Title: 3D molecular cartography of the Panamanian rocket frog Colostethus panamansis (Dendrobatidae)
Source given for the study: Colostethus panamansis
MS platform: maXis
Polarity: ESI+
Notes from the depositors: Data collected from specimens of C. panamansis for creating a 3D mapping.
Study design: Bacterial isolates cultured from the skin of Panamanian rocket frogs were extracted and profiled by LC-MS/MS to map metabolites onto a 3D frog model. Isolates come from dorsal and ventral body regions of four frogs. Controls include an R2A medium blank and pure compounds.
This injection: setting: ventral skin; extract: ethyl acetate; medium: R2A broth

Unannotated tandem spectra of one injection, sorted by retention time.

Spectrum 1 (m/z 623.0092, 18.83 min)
Masse 558.0132 Int. 34
Masse 541.0087 Int. 15
Masse 540.0070 Int. 100
Masse 478.9793 Int. 5
Masse 477.9895 Int. 42
Masse 475.9939 Int. 21
Masse 457.9837 Int. 8
Masse 455.9848 Int. 21
Masse 415.9723 Int. 12
Masse 413.9756 Int. 17
Masse 393.9714 Int. 24
Masse 373.9677 Int. 6
Masse 351.9583 Int. 10
Masse 333.9524 Int. 5
Masse 331.9520 Int. 16
Masse 329.9578 Int. 6
Masse 311.9468 Int. 5
Masse 289.9456 Int. 7
Masse 287.9482 Int. 6
Masse 269.9375 Int. 7
Masse 247.9300 Int. 5
Masse 125.9909 Int. 6

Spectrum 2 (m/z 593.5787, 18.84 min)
Masse 477.2416 Int. 5
Masse 403.2334 Int. 5
Masse 393.9547 Int. 5
Masse 385.0937 Int. 6
Masse 384.2255 Int. 5
Masse 374.2068 Int. 5
Masse 355.1396 Int. 10
Masse 349.1455 Int. 5
Masse 344.1068 Int. 6
Masse 329.3390 Int. 5
Masse 328.3457 Int. 7
Masse 327.3333 Int. 26
Masse 324.9113 Int. 5
Masse 321.0315 Int. 6
Masse 311.3121 Int. 21
Masse 310.3080 Int. 100
Masse 310.1380 Int. 5
Masse 309.3257 Int. 29
Masse 242.1396 Int. 6
Masse 237.0983 Int. 5
Masse 181.0838 Int. 6
Masse 164.9281 Int. 5

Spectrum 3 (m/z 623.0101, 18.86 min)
Masse 558.0177 Int. 33
Masse 542.0063 Int. 5
Masse 541.0101 Int. 10
Masse 540.0066 Int. 100
Masse 478.9918 Int. 6
Masse 477.9894 Int. 40
Masse 475.9941 Int. 25
Masse 457.9836 Int. 5
Masse 455.9844 Int. 24
Masse 415.9732 Int. 14
Masse 413.9753 Int. 17
Masse 411.9837 Int. 6
Masse 393.9705 Int. 27
Masse 373.9657 Int. 5
Masse 352.9411 Int. 5
Masse 351.9576 Int. 10
Masse 331.9537 Int. 17
Masse 290.9306 Int. 5
Masse 289.9455 Int. 7
Masse 287.9474 Int. 7
Masse 269.9373 Int. 5
Masse 247.9276 Int. 5

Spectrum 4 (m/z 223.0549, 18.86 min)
Masse 210.1346 Int. 28
Masse 210.0090 Int. 25
Masse 209.0091 Int. 100
Masse 208.0463 Int. 24
Masse 207.0390 Int. 83
Masse 198.9754 Int. 26
Masse 192.9964 Int. 33
Masse 191.0011 Int. 36
Masse 190.0520 Int. 27
Masse 187.9626 Int. 34
Masse 183.0738 Int. 29
Masse 180.0972 Int. 26
Masse 178.9622 Int. 35
Masse 165.0215 Int. 25
Masse 158.0993 Int. 24
Masse 156.9943 Int. 28
Masse 149.0886 Int. 24
Masse 133.0686 Int. 24
Masse 122.0297 Int. 27
Masse 113.0862 Int. 30

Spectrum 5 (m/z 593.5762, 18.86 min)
Masse 506.8393 Int. 4
Masse 503.3263 Int. 4
Masse 473.3296 Int. 3
Masse 404.9566 Int. 4
Masse 329.3422 Int. 6
Masse 328.3358 Int. 4
Masse 327.3363 Int. 15
Masse 321.1397 Int. 4
Masse 320.1010 Int. 3
Masse 312.3228 Int. 5
Masse 311.3153 Int. 23
Masse 310.3094 Int. 100
Masse 309.3230 Int. 22
Masse 307.1852 Int. 5
Masse 293.0998 Int. 4
Masse 251.0891 Int. 4
Masse 231.0967 Int. 3
Masse 208.1024 Int. 4
Masse 195.9993 Int. 5
Masse 179.0749 Int. 4
Masse 177.1173 Int. 3
Masse 97.0656 Int. 4

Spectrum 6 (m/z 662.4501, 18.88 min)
Masse 524.4534 Int. 3
Masse 523.4621 Int. 6
Masse 522.4578 Int. 41
Masse 521.4556 Int. 100
Masse 494.2622 Int. 3
Masse 493.2473 Int. 3
Masse 325.1751 Int. 6
Masse 311.2562 Int. 3
Masse 285.2440 Int. 6
Masse 280.2584 Int. 5
Masse 254.2468 Int. 3
Masse 237.2222 Int. 12
Masse 220.2142 Int. 3
Masse 211.2045 Int. 13
Masse 210.1203 Int. 6
Masse 209.1188 Int. 13
Masse 173.0956 Int. 3
Masse 172.9991 Int. 3
Masse 137.1395 Int. 4
Masse 136.0813 Int. 5
Masse 135.0791 Int. 5
Masse 95.0868 Int. 3

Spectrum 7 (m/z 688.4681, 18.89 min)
Masse 549.4844 Int. 31
Masse 548.4736 Int. 38
Masse 547.4702 Int. 100
Masse 488.9751 Int. 9
Masse 459.2116 Int. 8
Masse 457.2491 Int. 9
Masse 432.9568 Int. 8
Masse 413.2761 Int. 8
Masse 407.2107 Int. 8
Masse 360.0301 Int. 7
Masse 326.1624 Int. 9
Masse 312.2697 Int. 12
Masse 311.2630 Int. 16
Masse 256.0981 Int. 8
Masse 237.2191 Int. 7
Masse 237.1159 Int. 12
Masse 212.1339 Int. 8
Masse 197.0749 Int. 9
Masse 125.0893 Int. 8
Masse 111.0799 Int. 8
Masse 109.1047 Int. 13
Masse 97.1009 Int. 10

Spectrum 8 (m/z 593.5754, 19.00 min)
Masse 517.3070 Int. 2
Masse 336.2267 Int. 2
Masse 328.3388 Int. 6
Masse 327.3384 Int. 21
Masse 312.3131 Int. 3
Masse 311.3153 Int. 29
Masse 310.3100 Int. 100
Masse 309.3255 Int. 16
Masse 177.0855 Int. 3

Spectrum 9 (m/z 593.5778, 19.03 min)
Masse 327.3351 Int. 27
Masse 312.3148 Int. 2
Masse 311.3141 Int. 26
Masse 310.3098 Int. 100
Masse 309.3254 Int. 19
Masse 99.0436 Int. 2

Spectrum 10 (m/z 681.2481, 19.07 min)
Masse 636.2770 Int. 33
Masse 635.2736 Int. 42
Masse 592.2789 Int. 33
Masse 591.4177 Int. 14
Masse 591.2786 Int. 100
Masse 589.2655 Int. 15
Masse 546.2801 Int. 17
Masse 545.2711 Int. 19
Masse 543.4398 Int. 25
Masse 521.4550 Int. 64
Masse 467.2056 Int. 21
Masse 367.2249 Int. 17
Masse 337.2379 Int. 15
Masse 325.1672 Int. 14
Masse 297.2021 Int. 15
Masse 287.1514 Int. 17
Masse 211.2026 Int. 24
Masse 193.0860 Int. 16
Masse 177.1096 Int. 14
Masse 164.0061 Int. 37
Masse 123.1095 Int. 16
Masse 115.0677 Int. 21

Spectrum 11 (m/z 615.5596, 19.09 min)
Masse 612.2707 Int. 65
Masse 495.3807 Int. 65
Masse 409.2570 Int. 63
Masse 365.2981 Int. 100
Masse 311.1844 Int. 83
Masse 293.2442 Int. 69
Masse 287.0963 Int. 66
Masse 278.1075 Int. 64
Masse 275.1491 Int. 74
Masse 269.1296 Int. 76
Masse 249.1339 Int. 97
Masse 238.1178 Int. 85
Masse 237.1410 Int. 90
Masse 233.1132 Int. 61
Masse 230.1742 Int. 95
Masse 215.1758 Int. 90
Masse 214.0435 Int. 70
Masse 213.0686 Int. 63
Masse 196.0719 Int. 77
Masse 193.0777 Int. 63
Masse 157.1214 Int. 74
Masse 127.1111 Int. 73

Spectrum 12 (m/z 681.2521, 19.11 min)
Masse 679.4541 Int. 46
Masse 635.2684 Int. 36
Masse 621.1493 Int. 41
Masse 591.2728 Int. 82
Masse 586.8898 Int. 41
Masse 545.2772 Int. 51
Masse 543.4372 Int. 100
Masse 521.4589 Int. 51
Masse 509.2150 Int. 61
Masse 373.2755 Int. 40
Masse 359.0213 Int. 66
Masse 335.1872 Int. 39
Masse 299.1579 Int. 43
Masse 265.1021 Int. 39
Masse 251.1685 Int. 39
Masse 237.9995 Int. 34
Masse 237.1486 Int. 38
Masse 195.0381 Int. 40
Masse 164.0028 Int. 34
Masse 132.9755 Int. 47
Masse 120.9665 Int. 72
Masse 95.0835 Int. 53

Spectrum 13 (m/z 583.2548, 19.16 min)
Masse 581.2180 Int. 60
Masse 558.0190 Int. 100
Masse 492.2229 Int. 82
Masse 420.1719 Int. 66
Masse 371.9736 Int. 76
Masse 365.2648 Int. 65
Masse 351.2031 Int. 61
Masse 335.2223 Int. 76
Masse 325.1363 Int. 60
Masse 324.1436 Int. 63
Masse 321.2424 Int. 70
Masse 311.3138 Int. 62
Masse 310.1808 Int. 62
Masse 289.1541 Int. 92
Masse 282.3130 Int. 67
Masse 225.0068 Int. 58
Masse 196.0689 Int. 67
Masse 179.1100 Int. 72
Masse 149.1288 Int. 69
Masse 133.0971 Int. 65
Masse 115.9603 Int. 79
Masse 115.0734 Int. 72

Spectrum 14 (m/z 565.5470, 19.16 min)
Masse 563.3127 Int. 10
Masse 521.2722 Int. 7
Masse 466.8832 Int. 7
Masse 407.2402 Int. 8
Masse 397.0798 Int. 9
Masse 327.3360 Int. 21
Masse 322.2445 Int. 8
Masse 311.3100 Int. 13
Masse 310.3098 Int. 97
Masse 309.3252 Int. 8
Masse 299.3059 Int. 25
Masse 285.2019 Int. 8
Masse 283.2855 Int. 18
Masse 282.2778 Int. 100
Masse 281.2974 Int. 21
Masse 242.1546 Int. 7
Masse 240.9822 Int. 8
Masse 176.0115 Int. 7
Masse 157.0928 Int. 8
Masse 129.0882 Int. 8
Masse 123.0378 Int. 9
Masse 113.0583 Int. 8

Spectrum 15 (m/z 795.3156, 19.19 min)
Masse 793.4777 Int. 44
Masse 751.3378 Int. 48
Masse 749.3446 Int. 54
Masse 739.2410 Int. 34
Masse 706.3397 Int. 56
Masse 705.3510 Int. 100
Masse 495.4417 Int. 38
Masse 419.1873 Int. 35
Masse 398.9805 Int. 39
Masse 360.9298 Int. 36
Masse 354.2021 Int. 36
Masse 323.1833 Int. 33
Masse 291.1229 Int. 33
Masse 287.1487 Int. 34
Masse 268.9739 Int. 44
Masse 255.1262 Int. 34
Masse 247.1354 Int. 41
Masse 231.1349 Int. 38
Masse 230.0485 Int. 34
Masse 223.0698 Int. 34
Masse 179.0688 Int. 44
Masse 173.0780 Int. 75

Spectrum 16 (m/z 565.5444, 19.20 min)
Masse 563.3317 Int. 10
Masse 525.0556 Int. 8
Masse 501.2379 Int. 7
Masse 477.2041 Int. 6
Masse 464.2632 Int. 6
Masse 328.3275 Int. 6
Masse 327.3327 Int. 17
Masse 311.3177 Int. 21
Masse 310.3091 Int. 100
Masse 309.3245 Int. 14
Masse 309.1236 Int. 6
Masse 299.3067 Int. 8
Masse 295.1368 Int. 7
Masse 283.2852 Int. 21
Masse 282.2788 Int. 96
Masse 281.2963 Int. 29
Masse 265.1389 Int. 7
Masse 222.1594 Int. 7
Masse 164.0419 Int. 8
Masse 131.0335 Int. 6
Masse 127.0948 Int. 10
Masse 110.0725 Int. 6

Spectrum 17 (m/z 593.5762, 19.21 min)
Masse 338.3395 Int. 4
Masse 328.3373 Int. 5
Masse 327.3362 Int. 26
Masse 311.3115 Int. 22
Masse 310.3091 Int. 100
Masse 309.3260 Int. 24

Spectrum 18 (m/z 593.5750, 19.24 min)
Masse 328.3380 Int. 6
Masse 327.3353 Int. 20
Masse 312.3142 Int. 2
Masse 311.3134 Int. 28
Masse 310.3098 Int. 100
Masse 309.3262 Int. 17

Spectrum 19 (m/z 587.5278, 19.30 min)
Masse 585.5288 Int. 69
Masse 585.4736 Int. 63
Masse 569.2053 Int. 63
Masse 559.0190 Int. 72
Masse 558.0012 Int. 100
Masse 469.2252 Int. 63
Masse 458.2805 Int. 63
Masse 421.0143 Int. 100
Masse 362.1622 Int. 73
Masse 341.2383 Int. 78
Masse 310.3203 Int. 59
Masse 307.1319 Int. 58
Masse 279.1936 Int. 61
Masse 277.0959 Int. 59
Masse 275.1541 Int. 64
Masse 217.0829 Int. 60
Masse 211.0863 Int. 69
Masse 203.1745 Int. 58
Masse 196.0763 Int. 64
Masse 175.0857 Int. 66
Masse 138.0635 Int. 59
Masse 121.0630 Int. 60

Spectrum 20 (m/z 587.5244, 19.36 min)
Masse 569.4049 Int. 47
Masse 558.0178 Int. 100
Masse 513.3505 Int. 41
Masse 477.3905 Int. 27
Masse 457.2862 Int. 27
Masse 399.0194 Int. 35
Masse 331.9456 Int. 43
Masse 320.3125 Int. 26
Masse 318.2142 Int. 38
Masse 300.1625 Int. 32
Masse 295.1129 Int. 28
Masse 291.1562 Int. 26
Masse 281.1346 Int. 26
Masse 251.1185 Int. 30
Masse 231.1028 Int. 27
Masse 218.1274 Int. 27
Masse 217.1108 Int. 25
Masse 191.0239 Int. 27
Masse 173.0803 Int. 29
Masse 130.0473 Int. 28
Masse 115.0742 Int. 31
Masse 107.0879 Int. 33

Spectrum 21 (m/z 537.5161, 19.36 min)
Masse 535.2949 Int. 9
Masse 462.2612 Int. 6
Masse 461.2845 Int. 5
Masse 381.2899 Int. 8
Masse 320.1794 Int. 5
Masse 316.0434 Int. 6
Masse 310.3012 Int. 7
Masse 309.1786 Int. 6
Masse 299.3033 Int. 24
Masse 286.0403 Int. 8
Masse 285.0440 Int. 8
Masse 283.2876 Int. 6
Masse 283.2655 Int. 5
Masse 282.2784 Int. 100
Masse 281.2915 Int. 18
Masse 281.0495 Int. 8
Masse 268.2591 Int. 11
Masse 261.1259 Int. 6
Masse 255.2508 Int. 7
Masse 254.2459 Int. 11
Masse 252.9832 Int. 5
Masse 238.2171 Int. 5

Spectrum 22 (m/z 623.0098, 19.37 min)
Masse 558.0157 Int. 35
Masse 541.0097 Int. 14
Masse 540.0067 Int. 100
Masse 478.9882 Int. 8
Masse 477.9868 Int. 44
Masse 475.9925 Int. 24
Masse 457.9890 Int. 11
Masse 455.9853 Int. 17
Masse 415.9719 Int. 17
Masse 413.9765 Int. 18
Masse 394.9680 Int. 5
Masse 393.9709 Int. 23
Masse 391.9751 Int. 5
Masse 373.9660 Int. 5
Masse 351.9602 Int. 8
Masse 331.9523 Int. 17
Masse 329.9574 Int. 5
Masse 290.9248 Int. 6
Masse 289.9429 Int. 8
Masse 287.9497 Int. 5
Masse 269.9366 Int. 5
Masse 125.9914 Int. 5

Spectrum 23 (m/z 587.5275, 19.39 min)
Masse 558.0157 Int. 49
Masse 513.3477 Int. 100
Masse 399.2345 Int. 33
Masse 387.2130 Int. 45
Masse 374.2110 Int. 39
Masse 373.9679 Int. 30
Masse 353.2075 Int. 39
Masse 349.1157 Int. 28
Masse 322.3228 Int. 27
Masse 319.2280 Int. 35
Masse 305.1960 Int. 33
Masse 288.0930 Int. 26
Masse 287.1453 Int. 55
Masse 247.1210 Int. 32
Masse 236.1115 Int. 37
Masse 215.1481 Int. 34
Masse 206.0507 Int. 29
Masse 181.0813 Int. 34
Masse 175.0321 Int. 27
Masse 173.0754 Int. 37
Masse 132.9769 Int. 33
Masse 111.0413 Int. 35

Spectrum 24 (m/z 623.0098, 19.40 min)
Masse 559.0235 Int. 5
Masse 558.0153 Int. 44
Masse 541.0029 Int. 11
Masse 540.0060 Int. 100
Masse 477.9890 Int. 42
Masse 475.9921 Int. 27
Masse 457.9790 Int. 5
Masse 455.9898 Int. 23
Masse 415.9702 Int. 14
Masse 413.9767 Int. 13
Masse 395.9652 Int. 4
Masse 393.9694 Int. 22
Masse 353.9557 Int. 10
Masse 351.9583 Int. 12
Masse 333.9460 Int. 5
Masse 331.9552 Int. 11
Masse 290.9312 Int. 4
Masse 289.9454 Int. 7
Masse 287.9489 Int. 4
Masse 269.9311 Int. 5
Masse 168.0028 Int. 5

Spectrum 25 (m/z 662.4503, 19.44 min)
Masse 608.3937 Int. 6
Masse 523.4591 Int. 13
Masse 522.4578 Int. 16
Masse 521.4578 Int. 100
Masse 495.2656 Int. 6
Masse 429.2542 Int. 6
Masse 418.2298 Int. 5
Masse 405.2590 Int. 5
Masse 327.1381 Int. 8
Masse 311.1462 Int. 7
Masse 295.1081 Int. 6
Masse 293.2447 Int. 8
Masse 286.8938 Int. 5
Masse 254.2472 Int. 6
Masse 237.2203 Int. 9
Masse 211.2097 Int. 12
Masse 203.1306 Int. 6
Masse 202.1075 Int. 8
Masse 174.9665 Int. 6
Masse 137.1321 Int. 6
Masse 135.0729 Int. 5
Masse 115.0793 Int. 6

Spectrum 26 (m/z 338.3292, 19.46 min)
Masse 321.1055 Int. 76
Masse 304.3156 Int. 51
Masse 303.1156 Int. 44
Masse 296.3261 Int. 63
Masse 292.1655 Int. 50
Masse 291.2252 Int. 88
Masse 254.1027 Int. 40
Masse 247.0118 Int. 62
Masse 219.2056 Int. 59
Masse 210.0770 Int. 41
Masse 179.0679 Int. 43
Masse 172.1109 Int. 45
Masse 153.1295 Int. 51
Masse 152.0730 Int. 43
Masse 151.1088 Int. 100
Masse 135.1183 Int. 43
Masse 128.1024 Int. 90
Masse 123.1154 Int. 41
Masse 121.0998 Int. 40
Masse 114.0889 Int. 64
Masse 111.1196 Int. 84
Masse 109.1008 Int. 48

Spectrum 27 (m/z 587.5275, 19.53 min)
Masse 585.3047 Int. 57
Masse 558.0183 Int. 100
Masse 542.1984 Int. 51
Masse 527.1467 Int. 70
Masse 399.9769 Int. 55
Masse 353.2183 Int. 60
Masse 319.2310 Int. 49
Masse 305.2438 Int. 53
Masse 296.1198 Int. 53
Masse 281.1324 Int. 53
Masse 251.1591 Int. 52
Masse 249.1516 Int. 51
Masse 249.0578 Int. 48
Masse 240.1190 Int. 49
Masse 195.1034 Int. 89
Masse 194.1309 Int. 60
Masse 186.1424 Int. 49
Masse 172.0961 Int. 57
Masse 123.0751 Int. 49
Masse 123.0407 Int. 52
Masse 115.0725 Int. 55
Masse 109.1041 Int. 79

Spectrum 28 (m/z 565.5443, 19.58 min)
Masse 486.0520 Int. 3
Masse 477.4179 Int. 4
Masse 328.3410 Int. 20
Masse 327.3330 Int. 22
Masse 315.1871 Int. 4
Masse 312.3181 Int. 4
Masse 311.3113 Int. 28
Masse 310.3111 Int. 100
Masse 310.2625 Int. 5
Masse 309.3262 Int. 15
Masse 306.0738 Int. 5
Masse 305.2068 Int. 4
Masse 299.3033 Int. 17
Masse 283.2813 Int. 19
Masse 282.2780 Int. 97
Masse 281.2986 Int. 15
Masse 235.0883 Int. 4
Masse 229.0509 Int. 15
Masse 228.1242 Int. 4
Masse 212.1199 Int. 3
Masse 179.0631 Int. 4
Masse 95.0849 Int. 4

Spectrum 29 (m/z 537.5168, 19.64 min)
Masse 535.2847 Int. 3
Masse 533.3758 Int. 3
Masse 520.5041 Int. 3
Masse 485.3566 Int. 3
Masse 381.2747 Int. 4
Masse 310.3040 Int. 6
Masse 300.3041 Int. 6
Masse 299.3055 Int. 26
Masse 286.0540 Int. 3
Masse 283.2805 Int. 22
Masse 283.0305 Int. 3
Masse 282.2805 Int. 100
Masse 281.2935 Int. 7
Masse 272.1975 Int. 3
Masse 267.1137 Int. 3
Masse 255.0957 Int. 3
Masse 254.2431 Int. 3
Masse 235.1390 Int. 5
Masse 195.0980 Int. 5
Masse 154.0252 Int. 3
Masse 121.1021 Int. 5
Masse 97.0631 Int. 3

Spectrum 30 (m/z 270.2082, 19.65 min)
Masse 229.1698 Int. 4
Masse 227.1584 Int. 6
Masse 226.1627 Int. 12
Masse 225.1597 Int. 100
Masse 208.1491 Int. 7
Masse 207.1471 Int. 16
Masse 195.1352 Int. 4
Masse 193.1307 Int. 6
Masse 169.1086 Int. 8
Masse 169.0398 Int. 4
Masse 168.1007 Int. 26
Masse 168.0050 Int. 4
Masse 167.1171 Int. 17
Masse 160.0833 Int. 4
Masse 148.0890 Int. 4
Masse 140.1046 Int. 24
Masse 138.0925 Int. 7
Masse 136.0605 Int. 4
Masse 122.0999 Int. 4
Masse 109.1020 Int. 5
Masse 108.0696 Int. 5
Masse 107.0877 Int. 5

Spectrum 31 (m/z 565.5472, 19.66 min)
Masse 563.3781 Int. 6
Masse 360.3260 Int. 5
Masse 328.3427 Int. 6
Masse 327.3327 Int. 28
Masse 322.3075 Int. 4
Masse 311.3109 Int. 33
Masse 310.3107 Int. 100
Masse 309.9213 Int. 4
Masse 309.3267 Int. 17
Masse 300.3017 Int. 4
Masse 299.3083 Int. 26
Masse 283.2814 Int. 25
Masse 282.2775 Int. 89
Masse 281.2944 Int. 17
Masse 269.1383 Int. 5
Masse 235.1716 Int. 4
Masse 231.0592 Int. 4
Masse 193.0820 Int. 5
Masse 151.1648 Int. 4
Masse 137.0570 Int. 7
Masse 100.9074 Int. 4
Masse 97.1015 Int. 5

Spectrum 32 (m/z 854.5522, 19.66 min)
Masse 852.5389 Int. 19
Masse 851.5352 Int. 19
Masse 795.4200 Int. 4
Masse 641.4191 Int. 4
Masse 496.4366 Int. 12
Masse 495.4403 Int. 46
Masse 371.0922 Int. 8
Masse 359.0301 Int. 7
Masse 357.0655 Int. 3
Masse 355.0739 Int. 6
Masse 333.2427 Int. 4
Masse 300.2618 Int. 17
Masse 299.2565 Int. 100
Masse 299.2188 Int. 5
Masse 272.2292 Int. 13
Masse 271.2250 Int. 95
Masse 256.8242 Int. 4
Masse 223.1566 Int. 4
Masse 221.1284 Int. 4
Masse 180.1143 Int. 4
Masse 145.0483 Int. 13
Masse 127.0390 Int. 6

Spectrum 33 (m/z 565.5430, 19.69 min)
Masse 562.3469 Int. 3
Masse 457.2835 Int. 4
Masse 360.3252 Int. 4
Masse 328.3413 Int. 8
Masse 327.3353 Int. 18
Masse 322.3035 Int. 4
Masse 312.3129 Int. 3
Masse 311.3109 Int. 26
Masse 310.3091 Int. 100
Masse 309.3253 Int. 24
Masse 307.1985 Int. 3
Masse 300.3098 Int. 8
Masse 299.3045 Int. 18
Masse 284.2817 Int. 6
Masse 283.2812 Int. 15
Masse 282.2784 Int. 83
Masse 281.2937 Int. 20
Masse 281.1366 Int. 4
Masse 267.2647 Int. 4
Masse 245.0523 Int. 3
Masse 173.0511 Int. 3
Masse 95.0878 Int. 5

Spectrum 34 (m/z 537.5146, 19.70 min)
Masse 535.2846 Int. 3
Masse 310.3535 Int. 2
Masse 307.2053 Int. 2
Masse 301.1009 Int. 3
Masse 300.3206 Int. 4
Masse 299.3062 Int. 21
Masse 285.0432 Int. 3
Masse 284.2947 Int. 2
Masse 283.2818 Int. 27
Masse 283.0312 Int. 5
Masse 282.2787 Int. 100
Masse 281.2954 Int. 21
Masse 256.2431 Int. 3
Masse 254.2464 Int. 6
Masse 254.0487 Int. 3
Masse 237.1094 Int. 3
Masse 221.1184 Int. 2
Masse 149.1268 Int. 2
Masse 139.0767 Int. 2
Masse 123.0449 Int. 3
Masse 111.0803 Int. 3
Masse 97.1025 Int. 2

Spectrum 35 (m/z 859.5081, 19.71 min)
Masse 857.1920 Int. 29
Masse 749.0432 Int. 19
Masse 645.3557 Int. 52
Masse 617.3057 Int. 100
Masse 615.5645 Int. 39
Masse 587.5382 Int. 36
Masse 560.5292 Int. 27
Masse 496.4449 Int. 36
Masse 484.2137 Int. 19
Masse 421.3718 Int. 19
Masse 312.7943 Int. 19
Masse 300.2625 Int. 40
Masse 299.2516 Int. 33
Masse 271.2225 Int. 36
Masse 246.9793 Int. 21
Masse 225.0415 Int. 22
Masse 223.8831 Int. 20
Masse 222.0887 Int. 19
Masse 167.1398 Int. 19
Masse 153.8700 Int. 20
Masse 132.9862 Int. 22
Masse 111.1164 Int. 20

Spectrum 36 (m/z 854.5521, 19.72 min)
Masse 852.5757 Int. 7
Masse 852.5266 Int. 7
Masse 851.5349 Int. 14
Masse 617.3047 Int. 6
Masse 587.5498 Int. 6
Masse 496.4486 Int. 22
Masse 495.4383 Int. 66
Masse 493.3139 Int. 7
Masse 483.2656 Int. 7
Masse 417.1644 Int. 6
Masse 414.9813 Int. 6
Masse 367.2006 Int. 6
Masse 365.1888 Int. 5
Masse 356.0674 Int. 6
Masse 355.0697 Int. 6
Masse 300.2574 Int. 11
Masse 299.2558 Int. 100
Masse 272.2257 Int. 32
Masse 271.2249 Int. 92
Masse 145.0541 Int. 11
Masse 124.1170 Int. 5
Masse 110.1010 Int. 6

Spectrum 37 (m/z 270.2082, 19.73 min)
Masse 263.1108 Int. 5
Masse 230.1312 Int. 5
Masse 226.1557 Int. 21
Masse 225.1595 Int. 100
Masse 224.1337 Int. 12
Masse 208.1510 Int. 5
Masse 207.1497 Int. 36
Masse 197.0801 Int. 5
Masse 186.1348 Int. 5
Masse 172.0821 Int. 6
Masse 169.0909 Int. 10
Masse 168.1004 Int. 36
Masse 167.1172 Int. 21
Masse 150.1200 Int. 6
Masse 150.0927 Int. 5
Masse 140.1061 Int. 17
Masse 138.0965 Int. 5
Masse 134.0919 Int. 4
Masse 126.0914 Int. 7
Masse 112.0733 Int. 5
Masse 96.9905 Int. 5
Masse 95.0891 Int. 7

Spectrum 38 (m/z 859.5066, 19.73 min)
Masse 857.6074 Int. 21
Masse 669.3275 Int. 21
Masse 656.6663 Int. 22
Masse 646.3710 Int. 27
Masse 645.3472 Int. 60
Masse 617.3156 Int. 76
Masse 615.5834 Int. 26
Masse 560.5204 Int. 21
Masse 522.4825 Int. 25
Masse 497.4500 Int. 25
Masse 496.4387 Int. 30
Masse 483.4710 Int. 21
Masse 477.2879 Int. 21
Masse 341.1667 Int. 24
Masse 279.2241 Int. 25
Masse 279.1553 Int. 21
Masse 272.2457 Int. 22
Masse 271.2301 Int. 100
Masse 212.0940 Int. 22
Masse 208.8924 Int. 28
Masse 195.0679 Int. 21
Masse 151.1485 Int. 27

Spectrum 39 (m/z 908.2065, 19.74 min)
Masse 445.1161 Int. 13
Masse 431.0836 Int. 10
Masse 430.0955 Int. 10
Masse 429.0889 Int. 28
Masse 373.0964 Int. 10
Masse 372.0996 Int. 16
Masse 371.0998 Int. 53
Masse 361.0255 Int. 7
Masse 359.0243 Int. 31
Masse 357.0694 Int. 17
Masse 356.0664 Int. 32
Masse 355.0696 Int. 100
Masse 303.0201 Int. 9
Masse 299.0594 Int. 53
Masse 297.0814 Int. 18
Masse 285.0040 Int. 10
Masse 268.9683 Int. 8
Masse 239.0943 Int. 9
Masse 226.0372 Int. 9
Masse 225.0415 Int. 9
Masse 223.0643 Int. 28
Masse 167.0534 Int. 12

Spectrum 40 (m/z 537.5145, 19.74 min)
Masse 485.3175 Int. 4
Masse 461.2764 Int. 4
Masse 373.3081 Int. 3
Masse 341.1534 Int. 5
Masse 327.3351 Int. 7
Masse 310.3090 Int. 5
Masse 303.2311 Int. 3
Masse 300.3024 Int. 5
Masse 299.3102 Int. 12
Masse 299.0650 Int. 3
Masse 284.2830 Int. 4
Masse 283.2807 Int. 27
Masse 283.0304 Int. 7
Masse 282.2784 Int. 100
Masse 281.2922 Int. 9
Masse 273.2682 Int. 2
Masse 254.2467 Int. 8
Masse 222.1215 Int. 3
Masse 193.0992 Int. 3
Masse 190.9303 Int. 2
Masse 179.1037 Int. 6
Masse 167.0657 Int. 3

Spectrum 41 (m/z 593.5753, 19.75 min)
Masse 328.3381 Int. 4
Masse 327.3358 Int. 25
Masse 312.3130 Int. 4
Masse 311.3120 Int. 22
Masse 310.3094 Int. 100
Masse 309.3256 Int. 14

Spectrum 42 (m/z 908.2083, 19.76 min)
Masse 905.6269 Int. 11
Masse 553.9961 Int. 11
Masse 446.1114 Int. 12
Masse 445.1198 Int. 12
Masse 431.0888 Int. 13
Masse 429.0891 Int. 26
Masse 373.0998 Int. 31
Masse 372.1031 Int. 23
Masse 371.0983 Int. 39
Masse 361.0263 Int. 10
Masse 359.0282 Int. 50
Masse 357.0646 Int. 18
Masse 356.0705 Int. 34
Masse 355.0709 Int. 100
Masse 341.0142 Int. 12
Masse 300.0585 Int. 20
Masse 299.0630 Int. 55
Masse 285.0087 Int. 13
Masse 281.0515 Int. 11
Masse 239.0919 Int. 11
Masse 225.0400 Int. 17
Masse 223.0663 Int. 15

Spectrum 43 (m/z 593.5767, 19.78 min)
Masse 328.3394 Int. 5
Masse 327.3365 Int. 17
Masse 312.3117 Int. 3
Masse 311.3116 Int. 24
Masse 310.3095 Int. 100
Masse 309.3261 Int. 17

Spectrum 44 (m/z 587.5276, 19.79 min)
Masse 585.5314 Int. 68
Masse 585.3830 Int. 53
Masse 558.0179 Int. 42
Masse 552.3868 Int. 37
Masse 480.9930 Int. 36
Masse 474.3228 Int. 48
Masse 416.9491 Int. 40
Masse 404.9647 Int. 45
Masse 322.3073 Int. 39
Masse 296.1855 Int. 42
Masse 282.1329 Int. 37
Masse 252.1593 Int. 100
Masse 249.0738 Int. 47
Masse 227.0893 Int. 40
Masse 197.0762 Int. 47
Masse 177.0842 Int. 36
Masse 176.0651 Int. 69
Masse 151.0718 Int. 46
Masse 139.0448 Int. 36
Masse 124.0478 Int. 48
Masse 102.0740 Int. 35
Masse 98.0969 Int. 38

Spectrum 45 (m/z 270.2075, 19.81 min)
Masse 231.1422 Int. 5
Masse 228.9959 Int. 4
Masse 226.1427 Int. 24
Masse 225.1583 Int. 100
Masse 207.1471 Int. 19
Masse 194.0112 Int. 4
Masse 179.1148 Int. 10
Masse 169.0859 Int. 4
Masse 168.0994 Int. 37
Masse 167.1160 Int. 18
Masse 159.1552 Int. 4
Masse 159.0994 Int. 4
Masse 150.0894 Int. 4
Masse 149.1280 Int. 4
Masse 149.0557 Int. 4
Masse 140.1041 Int. 16
Masse 126.0910 Int. 4
Masse 124.0747 Int. 4
Masse 113.0796 Int. 5
Masse 110.1016 Int. 4
Masse 98.0621 Int. 5
Masse 95.0846 Int. 4

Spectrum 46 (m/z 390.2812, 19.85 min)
Masse 385.0794 Int. 61
Masse 363.1096 Int. 72
Masse 333.1814 Int. 63
Masse 294.2173 Int. 79
Masse 288.1052 Int. 79
Masse 266.1717 Int. 96
Masse 226.0466 Int. 62
Masse 225.0916 Int. 62
Masse 225.0475 Int. 66
Masse 222.1503 Int. 79
Masse 199.0953 Int. 66
Masse 167.0510 Int. 76
Masse 157.1002 Int. 69
Masse 153.1255 Int. 63
Masse 149.0214 Int. 86
Masse 132.9859 Int. 66
Masse 130.0585 Int. 75
Masse 111.0431 Int. 100
Masse 110.0724 Int. 84
Masse 109.0965 Int. 64
Masse 96.8945 Int. 64

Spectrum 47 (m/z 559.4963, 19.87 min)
Masse 557.4955 Int. 100
Masse 557.3851 Int. 74
Masse 426.2213 Int. 45
Masse 387.2756 Int. 47
Masse 361.2622 Int. 47
Masse 351.1833 Int. 47
Masse 335.2360 Int. 48
Masse 313.1340 Int. 49
Masse 299.0623 Int. 71
Masse 286.0071 Int. 51
Masse 275.0848 Int. 79
Masse 256.0663 Int. 51
Masse 251.0317 Int. 48
Masse 235.1202 Int. 52
Masse 230.0141 Int. 66
Masse 193.0804 Int. 85
Masse 191.0515 Int. 69
Masse 176.0424 Int. 53
Masse 168.0700 Int. 62
Masse 164.9920 Int. 85
Masse 153.0855 Int. 51
Masse 101.0707 Int. 66

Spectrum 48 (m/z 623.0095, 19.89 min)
Masse 559.0184 Int. 10
Masse 558.0160 Int. 36
Masse 541.0122 Int. 15
Masse 540.0052 Int. 100
Masse 478.9947 Int. 5
Masse 477.9921 Int. 52
Masse 475.9920 Int. 33
Masse 456.9827 Int. 7
Masse 455.9883 Int. 27
Masse 415.9738 Int. 19
Masse 413.9783 Int. 26
Masse 411.9732 Int. 6
Masse 393.9665 Int. 24
Masse 373.9590 Int. 5
Masse 353.9569 Int. 9
Masse 351.9580 Int. 9
Masse 333.9452 Int. 5
Masse 331.9560 Int. 11
Masse 311.9479 Int. 7
Masse 309.9478 Int. 8
Masse 289.9465 Int. 5
Masse 274.9347 Int. 6

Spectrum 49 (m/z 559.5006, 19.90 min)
Masse 557.5131 Int. 74
Masse 545.1860 Int. 60
Masse 513.4023 Int. 63
Masse 512.5590 Int. 59
Masse 500.9923 Int. 60
Masse 455.3394 Int. 64
Masse 445.2981 Int. 67
Masse 441.2662 Int. 66
Masse 378.2484 Int. 59
Masse 357.0663 Int. 63
Masse 308.2987 Int. 64
Masse 295.1833 Int. 59
Masse 295.1247 Int. 62
Masse 288.0529 Int. 87
Masse 267.1288 Int. 63
Masse 236.1424 Int. 63
Masse 218.0318 Int. 76
Masse 142.9050 Int. 81
Masse 125.0940 Int. 82
Masse 123.0410 Int. 100
Masse 110.1076 Int. 80
Masse 105.0723 Int. 65

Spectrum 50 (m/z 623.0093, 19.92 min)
Masse 559.0205 Int. 5
Masse 558.0131 Int. 39
Masse 541.0102 Int. 18
Masse 540.0061 Int. 100
Masse 477.9911 Int. 46
Masse 475.9934 Int. 15
Masse 457.9876 Int. 5
Masse 455.9899 Int. 14
Masse 415.9742 Int. 17
Masse 413.9763 Int. 16
Masse 411.9795 Int. 5
Masse 395.9666 Int. 6
Masse 393.9697 Int. 23
Masse 391.9779 Int. 6
Masse 373.9618 Int. 6
Masse 351.9567 Int. 7
Masse 333.9515 Int. 7
Masse 331.9547 Int. 18
Masse 311.9522 Int. 5
Masse 289.9452 Int. 7
Masse 287.9483 Int. 5
Masse 269.9333 Int. 5

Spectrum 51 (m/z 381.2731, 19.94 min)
Masse 379.1714 Int. 11
Masse 337.2264 Int. 32
Masse 336.2272 Int. 98
Masse 307.2136 Int. 17
Masse 303.0124 Int. 11
Masse 292.1693 Int. 20
Masse 291.1740 Int. 100
Masse 279.1681 Int. 13
Masse 264.1305 Int. 9
Masse 263.1737 Int. 12
Masse 263.1379 Int. 20
Masse 237.1619 Int. 10
Masse 236.1253 Int. 30
Masse 234.1115 Int. 26
Masse 225.1610 Int. 18
Masse 211.1431 Int. 12
Masse 178.0813 Int. 18
Masse 166.1170 Int. 14
Masse 152.0675 Int. 9
Masse 146.1360 Int. 9
Masse 126.0898 Int. 15
Masse 112.0779 Int. 14

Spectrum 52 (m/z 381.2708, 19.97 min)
Masse 363.3781 Int. 13
Masse 343.2112 Int. 14
Masse 337.2352 Int. 28
Masse 336.2238 Int. 85
Masse 293.1779 Int. 23
Masse 292.1768 Int. 23
Masse 291.1716 Int. 100
Masse 279.1724 Int. 40
Masse 265.1526 Int. 13
Masse 263.1421 Int. 23
Masse 236.1237 Int. 18
Masse 234.1124 Int. 85
Masse 225.1536 Int. 14
Masse 224.0856 Int. 14
Masse 206.1090 Int. 14
Masse 178.0864 Int. 32
Masse 157.1315 Int. 14
Masse 136.1203 Int. 13
Masse 131.0111 Int. 13
Masse 126.0900 Int. 36
Masse 112.0728 Int. 16
Masse 97.0644 Int. 13

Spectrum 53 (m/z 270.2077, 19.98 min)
Masse 254.2667 Int. 4
Masse 231.1470 Int. 8
Masse 227.1386 Int. 4
Masse 226.1580 Int. 25
Masse 225.1604 Int. 100
Masse 208.2349 Int. 5
Masse 207.1501 Int. 17
Masse 198.0453 Int. 4
Masse 183.1767 Int. 5
Masse 181.0867 Int. 5
Masse 179.1207 Int. 6
Masse 173.1093 Int. 5
Masse 169.0883 Int. 5
Masse 168.1020 Int. 39
Masse 167.1221 Int. 8
Masse 150.0867 Int. 5
Masse 140.1066 Int. 17
Masse 135.0895 Int. 3
Masse 126.0927 Int. 18
Masse 122.0980 Int. 4
Masse 109.0928 Int. 7
Masse 98.0634 Int. 6

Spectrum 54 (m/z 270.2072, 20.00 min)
Masse 230.1536 Int. 5
Masse 227.1621 Int. 5
Masse 226.1607 Int. 27
Masse 225.1597 Int. 100
Masse 225.1239 Int. 8
Masse 224.1234 Int. 6
Masse 207.1498 Int. 18
Masse 179.1165 Int. 9
Masse 169.0861 Int. 6
Masse 168.1018 Int. 59
Masse 167.1203 Int. 20
Masse 150.0909 Int. 6
Masse 148.0829 Int. 6
Masse 142.1160 Int. 5
Masse 141.0886 Int. 7
Masse 140.1063 Int. 29
Masse 126.0896 Int. 6
Masse 122.0910 Int. 7
Masse 120.0535 Int. 5
Masse 111.0374 Int. 5
Masse 99.0650 Int. 5
Masse 98.0584 Int. 8

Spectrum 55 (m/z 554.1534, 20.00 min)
Masse 551.6435 Int. 12
Masse 373.0846 Int. 15
Masse 357.0614 Int. 13
Masse 356.0699 Int. 16
Masse 355.0681 Int. 78
Masse 303.0191 Int. 15
Masse 300.0621 Int. 18
Masse 299.0607 Int. 100
Masse 297.0840 Int. 8
Masse 286.9939 Int. 9
Masse 286.0161 Int. 20
Masse 285.0067 Int. 27
Masse 281.0547 Int. 11
Masse 267.0016 Int. 12
Masse 227.0190 Int. 16
Masse 226.0377 Int. 11
Masse 225.0429 Int. 62
Masse 224.0705 Int. 8
Masse 223.0608 Int. 75
Masse 207.0334 Int. 15
Masse 167.0543 Int. 11
Masse 164.9955 Int. 9

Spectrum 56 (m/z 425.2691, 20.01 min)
Masse 423.3240 Int. 20
Masse 382.2386 Int. 27
Masse 364.2271 Int. 33
Masse 360.2359 Int. 20
Masse 333.1503 Int. 21
Masse 298.1639 Int. 100
Masse 295.1505 Int. 26
Masse 292.1558 Int. 26
Masse 275.1301 Int. 24
Masse 265.0971 Int. 19
Masse 237.1101 Int. 25
Masse 221.1117 Int. 20
Masse 220.2197 Int. 23
Masse 189.0170 Int. 21
Masse 181.0807 Int. 31
Masse 173.0871 Int. 26
Masse 169.1308 Int. 19
Masse 167.0759 Int. 27
Masse 165.1615 Int. 20
Masse 163.1392 Int. 23
Masse 161.1007 Int. 26
Masse 109.0970 Int. 29

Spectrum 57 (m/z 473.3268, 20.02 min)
Masse 471.3294 Int. 100
Masse 413.2787 Int. 25
Masse 407.2267 Int. 19
Masse 357.1902 Int. 18
Masse 357.1537 Int. 19
Masse 353.0822 Int. 18
Masse 294.1425 Int. 19
Masse 291.0956 Int. 21
Masse 266.0186 Int. 25
Masse 216.8989 Int. 20
Masse 209.0755 Int. 19
Masse 198.0753 Int. 22
Masse 197.0794 Int. 21
Masse 164.9848 Int. 17
Masse 158.9658 Int. 18
Masse 139.1097 Int. 23
Masse 138.0658 Int. 24
Masse 132.9882 Int. 17
Masse 131.0176 Int. 20
Masse 123.0811 Int. 20

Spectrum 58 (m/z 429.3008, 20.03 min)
Masse 427.2989 Int. 100
Masse 427.1946 Int. 27
Masse 409.2838 Int. 35
Masse 382.2407 Int. 45
Masse 376.3131 Int. 28
Masse 372.3018 Int. 29
Masse 326.0518 Int. 26
Masse 311.2991 Int. 28
Masse 299.1593 Int. 36
Masse 298.1693 Int. 87
Masse 263.1256 Int. 23
Masse 257.1825 Int. 29
Masse 223.8782 Int. 23
Masse 223.0919 Int. 38
Masse 210.1412 Int. 28
Masse 192.1324 Int. 24
Masse 185.9684 Int. 42
Masse 185.1143 Int. 23
Masse 179.1015 Int. 25
Masse 167.1081 Int. 24
Masse 164.0359 Int. 23
Masse 124.0856 Int. 27

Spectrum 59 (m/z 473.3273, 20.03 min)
Masse 471.3256 Int. 100
Masse 469.3534 Int. 19
Masse 460.2836 Int. 15
Masse 363.1590 Int. 19
Masse 348.1068 Int. 18
Masse 344.2194 Int. 15
Masse 309.1361 Int. 14
Masse 288.1776 Int. 19
Masse 272.1071 Int. 17
Masse 262.9396 Int. 18
Masse 256.1302 Int. 24
Masse 251.0395 Int. 20
Masse 202.9978 Int. 20
Masse 200.8593 Int. 17
Masse 196.1379 Int. 16
Masse 181.0829 Int. 18
Masse 175.0290 Int. 20
Masse 150.0535 Int. 15
Masse 147.0012 Int. 21
Masse 138.1141 Int. 21
Masse 121.0201 Int. 16
Masse 109.1012 Int. 14

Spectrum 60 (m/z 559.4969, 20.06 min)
Masse 555.4607 Int. 29
Masse 541.3627 Int. 30
Masse 391.0484 Int. 27
Masse 383.1684 Int. 28
Masse 319.0285 Int. 28
Masse 309.1636 Int. 46
Masse 298.1003 Int. 29
Masse 296.2813 Int. 27
Masse 251.1311 Int. 27
Masse 231.0593 Int. 46
Masse 226.9534 Int. 55
Masse 218.9267 Int. 45
Masse 217.1109 Int. 33
Masse 216.9221 Int. 100
Masse 191.0515 Int. 36
Masse 174.0168 Int. 39
Masse 158.9684 Int. 52
Masse 131.0078 Int. 58
Masse 124.0898 Int. 39
Masse 111.1117 Int. 36
Masse 111.0815 Int. 46
Masse 111.0035 Int. 32
